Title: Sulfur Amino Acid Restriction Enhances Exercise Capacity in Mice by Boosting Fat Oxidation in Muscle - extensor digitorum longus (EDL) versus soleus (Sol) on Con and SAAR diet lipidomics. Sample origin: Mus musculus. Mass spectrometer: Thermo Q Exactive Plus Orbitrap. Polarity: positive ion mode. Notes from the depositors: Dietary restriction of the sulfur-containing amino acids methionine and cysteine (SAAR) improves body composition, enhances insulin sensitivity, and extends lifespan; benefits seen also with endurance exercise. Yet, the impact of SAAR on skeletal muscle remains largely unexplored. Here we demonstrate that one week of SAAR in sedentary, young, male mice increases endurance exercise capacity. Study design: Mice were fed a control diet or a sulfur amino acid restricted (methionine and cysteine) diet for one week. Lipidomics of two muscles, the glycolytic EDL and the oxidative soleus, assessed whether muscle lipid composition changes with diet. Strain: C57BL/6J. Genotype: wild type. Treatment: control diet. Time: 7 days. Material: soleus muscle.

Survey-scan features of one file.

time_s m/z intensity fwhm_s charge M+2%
1222 534.327 1.2e5 15 - -
1222 446.274 1.2e5 8 - -
1222 316.320 1.1e5 15 - -
1222 610.183 1.0e5 11 - -
1222 544.346 9.6e4 15 - -
1224 967.842 3.5e5 10 1 -
1224 958.844 3.4e5 14 - -
1224 875.982 2.4e5 6 - -
1224 904.689 1.9e5 10 - -
1224 522.363 1.3e5 13 - -
1224 626.590 1.2e5 17 - -
1224 604.405 1.1e5 15 - -
1224 722.504 9.9e4 13 - -
1224 352.320 8.6e4 7 - -
1225 974.873 4.3e5 14 1 -
1225 901.958 2.6e5 10 - -
1225 533.403 1.2e5 11 - -
1225 796.130 1.1e5 10 - -
1225 691.978 9.6e4 6 - -
1227 943.841 4.7e5 11 1 -
1227 923.745 2.3e5 11 1 -
1227 940.830 1.7e5 13 - -
1227 981.857 1.5e5 10 - -
1227 578.389 1.2e5 13 - -
1227 658.509 1.1e5 13 - -
1227 406.279 1.0e5 10 - -
1227 538.358 9.8e4 20 - -
1227 434.274 8.6e4 13 - -
1228 885.789 1.7e5 11 - -
1228 634.649 1.4e5 17 - -
1229 959.846 2.3e5 11 - -
1229 601.518 1.5e5 7 - -
1231 978.847 3.5e5 14 1 -
1231 882.790 2.6e5 8 1 -
1231 998.910 2.1e5 11 - -
1232 956.862 4.6e5 14 - -
1232 949.646 3.2e5 13 1 -
1232 832.775 1.6e5 8 - -
1232 725.607 9.9e4 13 - -
1234 933.787 6.0e5 11 1 22
1234 671.573 1.7e5 8 - -
1234 752.074 9.3e4 15 - -
1234 252.167 8.8e4 11 - -
1234 316.320 8.0e4 8 - -
1235 908.805 3.0e5 8 1 -
1235 895.773 2.0e5 10 - -
1235 904.001 1.4e5 21 - -
1235 702.212 8.7e4 17 - -
1235 518.368 8.3e4 15 - -
1235 779.593 7.7e4 7 - -
1236 871.757 1.3e5 25 - -
1236 922.788 1.1e5 11 - -
1236 797.740 9.1e4 8 - -
1238 834.790 2.3e5 11 1 -
1238 754.765 1.2e5 29 - -
1238 848.667 9.4e4 10 - -
1238 502.337 8.8e4 10 - -
1239 922.879 4.0e5 11 1 -
1239 858.789 1.5e5 7 - -
1239 921.789 1.1e5 7 - -
1241 857.756 2.8e5 8 1 -
1241 551.503 1.1e5 14 - -
1241 622.649 9.8e4 6 - -
1241 699.373 9.1e4 24 - -
1241 974.838 8.2e4 10 - -
1242 860.806 2.7e5 10 1 -
1242 811.756 1.0e5 15 - -
1243 935.882 3.8e5 13 1 -
1243 579.534 1.9e5 11 - -
1243 739.575 1.0e5 6 - -
1243 450.306 9.9e4 13 - -
1245 942.847 3.3e5 11 1 -
1245 921.867 1.2e5 11 - -
1245 760.525 7.4e4 15 - -
1245 584.472 6.9e4 11 - -
1248 605.550 2.1e5 13 1 -
1248 981.866 1.5e5 13 - -
1248 918.016 9.7e4 14 - -
1249 960.860 1.4e5 7 - -
1249 272.185 9.6e4 21 - -
1249 500.336 9.0e4 11 - -
